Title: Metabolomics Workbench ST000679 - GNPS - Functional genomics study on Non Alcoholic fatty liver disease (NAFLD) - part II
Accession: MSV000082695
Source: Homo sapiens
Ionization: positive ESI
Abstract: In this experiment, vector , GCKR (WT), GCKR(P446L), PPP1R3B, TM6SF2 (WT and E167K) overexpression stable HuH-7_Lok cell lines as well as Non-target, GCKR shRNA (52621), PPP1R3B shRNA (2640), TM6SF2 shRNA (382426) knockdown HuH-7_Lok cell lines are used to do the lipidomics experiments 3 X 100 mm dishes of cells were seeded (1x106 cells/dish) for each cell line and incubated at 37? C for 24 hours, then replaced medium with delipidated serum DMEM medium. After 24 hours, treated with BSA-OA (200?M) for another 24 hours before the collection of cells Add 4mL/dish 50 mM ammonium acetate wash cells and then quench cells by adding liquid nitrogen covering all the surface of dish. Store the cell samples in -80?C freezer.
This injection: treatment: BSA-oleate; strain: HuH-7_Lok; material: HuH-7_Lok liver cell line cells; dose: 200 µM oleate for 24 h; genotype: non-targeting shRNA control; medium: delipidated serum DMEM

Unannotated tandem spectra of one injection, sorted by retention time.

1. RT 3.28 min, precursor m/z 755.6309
DOMINANT: 695.522
MAJOR: 592.405
MINOR: 738.592, 738.548, 738.382, 711.513, 695.584, 675.506, 659.279, 655.328, 635.494, 471.189, 411.258, 411.234, 219.171
TRACE: 755.636, 738.399, 738.353, 696.513, 695.481, 222.201

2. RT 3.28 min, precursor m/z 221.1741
DOMINANT: 161.097
MAJOR: 221.176, 175.101, 146.078, 122.090
MINOR: 186.080, 119.047

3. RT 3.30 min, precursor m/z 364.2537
DOMINANT: 323.223
MAJOR: 364.253, 347.318
MINOR: 329.290
TRACE: 347.260, 341.240, 281.121, 151.097, 149.024, 86.073

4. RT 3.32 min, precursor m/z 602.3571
DOMINANT: 602.355
TRACE: 584.378, 542.345, 542.325, 482.248, 482.228, 482.186, 480.247, 464.299, 464.286, 463.292, 414.328, 408.284, 384.193, 324.221, 219.184

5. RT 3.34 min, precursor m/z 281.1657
DOMINANT: 151.027, 150.026
MAJOR: 149.022
MINOR: 281.165, 207.091
TRACE: 206.089, 123.037, 122.032, 121.028

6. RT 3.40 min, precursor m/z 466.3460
DOMINANT: 466.347
MAJOR: 408.297, 59.062
TRACE: 449.409, 425.345, 425.319, 406.248, 406.219, 365.213, 349.244, 324.228, 149.132

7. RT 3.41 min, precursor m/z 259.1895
DOMINANT: 158.014
MAJOR: 98.975
MINOR: 242.147, 200.122, 175.125
TRACE: 242.166, 200.098, 199.030, 54.988

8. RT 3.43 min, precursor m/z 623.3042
DOMINANT: 623.303
TRACE: 563.317, 563.295, 563.260, 563.224, 563.133, 336.332, 328.081, 327.065, 230.195, 230.165, 59.063

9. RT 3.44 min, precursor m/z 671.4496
DOMINANT: 393.299
MINOR: 671.456, 301.143

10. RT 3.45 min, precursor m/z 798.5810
DOMINANT: 391.285
MAJOR: 408.294
MINOR: 798.572, 149.022
TRACE: 279.160, 167.032

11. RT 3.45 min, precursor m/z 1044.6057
DOMINANT: 637.307
MAJOR: 1044.600, 654.330
MINOR: 408.295, 391.290
TRACE: 984.465, 581.244

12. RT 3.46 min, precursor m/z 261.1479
DOMINANT: 98.976
MAJOR: 160.034, 99.981
MINOR: 201.064, 200.026, 159.031, 141.001, 140.001
TRACE: 220.022, 201.024, 159.001

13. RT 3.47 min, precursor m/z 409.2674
DOMINANT: 392.290, 349.242, 149.022
MAJOR: 150.026
MINOR: 280.166, 167.034
TRACE: 391.325, 391.285, 350.256, 317.291, 317.279, 279.164, 262.158, 250.179, 221.181, 191.181, 168.034, 136.040, 121.096, 119.015, 109.103, 95.087, 81.072, 71.085

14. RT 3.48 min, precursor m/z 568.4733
DOMINANT: 568.478
MAJOR: 551.457
MINOR: 508.240
TRACE: 550.449, 550.385, 550.362, 133.089, 89.060, 59.069

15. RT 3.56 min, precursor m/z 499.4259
DOMINANT: 59.062
MAJOR: 481.358, 464.376
MINOR: 482.382, 464.403, 458.288, 446.379, 439.263, 439.143, 413.272, 345.934, 337.234, 109.074
TRACE: 441.389, 393.289, 379.170, 373.969, 372.973, 338.249, 221.095, 111.096

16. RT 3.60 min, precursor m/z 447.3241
DOMINANT: 447.322
MAJOR: 59.062
TRACE: 430.306, 430.265, 429.384, 429.362, 387.360, 387.262, 384.360, 341.019, 301.156, 289.165, 149.023, 71.083

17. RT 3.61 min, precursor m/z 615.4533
DOMINANT: 615.458
TRACE: 613.475, 606.952, 606.927, 598.413, 598.121, 597.529, 557.235, 555.245, 413.262, 397.250, 341.336, 337.217, 337.130, 301.145, 282.050, 263.160, 225.194, 221.132, 199.123, 177.108, 133.094, 133.082, 131.067, 97.101, 89.061

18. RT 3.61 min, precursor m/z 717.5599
DOMINANT: 717.553
MINOR: 184.073
TRACE: 699.560, 676.315, 676.266, 657.208, 602.519, 499.254

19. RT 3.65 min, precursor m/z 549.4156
DOMINANT: 549.416
MAJOR: 540.903
MINOR: 489.247
TRACE: 547.354, 547.340, 541.407, 532.392, 532.273, 491.421, 490.259, 489.271, 423.327, 414.756, 406.263, 406.243, 377.128, 377.118, 341.332, 317.102, 273.110, 221.138, 204.977, 199.127, 177.111, 155.099, 133.095, 133.086, 119.088, 89.061, 87.046

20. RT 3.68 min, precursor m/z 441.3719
DOMINANT: 424.374, 423.367
MAJOR: 381.272, 231.181
MINOR: 423.295, 405.354, 400.261, 383.301, 382.301, 381.226, 367.350, 341.297, 329.176, 273.118, 255.202, 245.184, 229.207, 227.182, 195.175, 191.183, 187.149, 175.041, 147.114
TRACE: 413.371, 413.322, 395.302, 385.261, 371.334, 325.223, 213.160, 189.157, 135.115, 133.098, 109.095, 95.089, 76.042

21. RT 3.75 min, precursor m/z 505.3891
DOMINANT: 505.389
MAJOR: 496.876
TRACE: 503.779, 488.367, 459.281, 385.374, 370.736, 362.225, 341.346, 338.217, 309.191, 221.139, 177.115, 133.085, 115.088, 89.060, 59.063

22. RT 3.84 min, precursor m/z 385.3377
DOMINANT: 367.332
MINOR: 367.374, 293.292, 293.277, 275.280, 255.212, 199.161, 159.116
TRACE: 368.322, 325.288, 324.969, 311.297, 297.262, 259.245, 241.200, 233.227, 219.174, 218.978, 213.167, 205.194, 187.159, 185.131, 175.147, 161.132, 151.113, 149.127, 145.104, 135.119, 133.100, 121.103, 109.099, 105.070, 97.104, 88.110, 67.060, 59.063

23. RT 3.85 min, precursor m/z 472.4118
DOMINANT: 413.269
MAJOR: 414.273, 59.064
MINOR: 455.247, 437.371, 419.391, 414.257, 413.292, 102.127
TRACE: 455.387, 413.245

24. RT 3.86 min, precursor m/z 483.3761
DOMINANT: 483.373
MAJOR: 474.863, 349.240
MINOR: 363.257, 270.279
TRACE: 466.380, 466.347, 465.311, 448.389, 442.331, 442.293, 423.308, 423.283, 423.249, 385.370, 253.285, 177.113, 177.105, 170.992, 133.082, 89.063, 71.086, 59.068

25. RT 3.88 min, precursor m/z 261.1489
DOMINANT: 98.976
MAJOR: 158.998
MINOR: 261.151, 226.138, 201.099, 201.055, 201.022, 200.894, 186.085, 160.039, 160.018, 159.999, 141.008, 140.999, 139.999, 137.063, 114.060, 99.981
TRACE: 201.074, 200.063

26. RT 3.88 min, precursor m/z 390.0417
DOMINANT: 373.323
MAJOR: 373.229, 372.308, 355.285, 349.050, 149.026
MINOR: 373.334, 355.319, 330.233, 299.162, 279.158, 241.191, 129.053, 111.090, 111.046, 101.059, 88.108, 71.089
TRACE: 355.271, 348.991, 167.032, 150.025, 147.063, 131.055

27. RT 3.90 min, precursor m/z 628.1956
DOMINANT: 628.199, 371.101, 355.070
MAJOR: 445.121
MINOR: 429.088, 341.017, 281.049, 266.995, 223.063
TRACE: 611.175, 593.153, 297.082, 207.030, 73.048

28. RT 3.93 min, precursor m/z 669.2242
DOMINANT: 669.226
MINOR: 59.063
TRACE: 609.239, 549.302, 429.212, 413.253, 301.149, 279.164, 279.103, 279.084

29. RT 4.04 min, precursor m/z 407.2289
DOMINANT: 391.284
MAJOR: 182.977, 164.967, 149.023, 136.972
MINOR: 295.102, 279.160, 167.032
TRACE: 365.212, 351.291, 261.143, 215.186, 203.177, 121.102, 108.977, 71.088, 57.072

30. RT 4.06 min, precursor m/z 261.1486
DOMINANT: 98.973
MAJOR: 159.994, 158.994, 149.030, 141.004
MINOR: 201.068, 159.037, 140.008, 139.997
TRACE: 149.023

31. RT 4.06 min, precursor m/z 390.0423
DOMINANT: 355.323, 149.023
MAJOR: 373.320, 279.159, 167.028
MINOR: 355.275
TRACE: 373.221

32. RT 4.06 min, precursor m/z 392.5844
DOMINANT: 150.026, 149.023
MINOR: 280.162, 168.037, 167.033
TRACE: 279.159, 262.152, 121.028, 113.132, 71.087, 57.073

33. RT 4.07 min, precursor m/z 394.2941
DOMINANT: 394.293, 151.028, 150.026
MAJOR: 152.031, 149.023
MINOR: 282.168, 281.167, 169.038, 168.036
TRACE: 280.162, 264.156, 170.040, 167.031, 114.135, 113.133, 71.088, 57.072

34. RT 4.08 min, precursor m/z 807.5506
DOMINANT: 807.553
MAJOR: 416.276, 415.274, 414.269
MINOR: 417.279, 413.263
TRACE: 790.438, 789.506, 749.545, 184.070

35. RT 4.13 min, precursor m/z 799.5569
DOMINANT: 392.289, 391.285
MINOR: 279.159, 149.023
TRACE: 409.314, 408.313, 280.163, 261.148, 167.033, 150.026, 113.132

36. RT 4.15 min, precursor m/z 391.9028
DOMINANT: 149.024
MINOR: 167.034, 150.027
TRACE: 280.164, 279.160, 168.037

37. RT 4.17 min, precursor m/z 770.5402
DOMINANT: 770.532
MINOR: 711.458, 587.465
TRACE: 752.521, 184.074

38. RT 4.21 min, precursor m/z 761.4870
DOMINANT: 743.539, 219.174
MAJOR: 184.073
MINOR: 602.485
TRACE: 759.144, 759.036, 744.488, 744.462, 743.592, 743.451, 725.489, 701.276, 620.514, 520.204, 185.077, 179.105

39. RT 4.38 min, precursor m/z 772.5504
DOMINANT: 772.547
MINOR: 754.537, 184.072
TRACE: 631.498

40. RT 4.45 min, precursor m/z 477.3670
DOMINANT: 477.368
MINOR: 59.063
TRACE: 460.389, 460.359, 460.279, 460.231, 459.349, 459.288, 442.379, 436.339, 436.322, 436.301, 419.318, 417.277, 417.221, 417.066, 376.289, 310.169, 255.112, 239.150, 199.177, 199.108, 197.086, 179.068, 149.022, 133.083, 126.020, 88.113, 87.094, 86.100, 86.072, 84.081
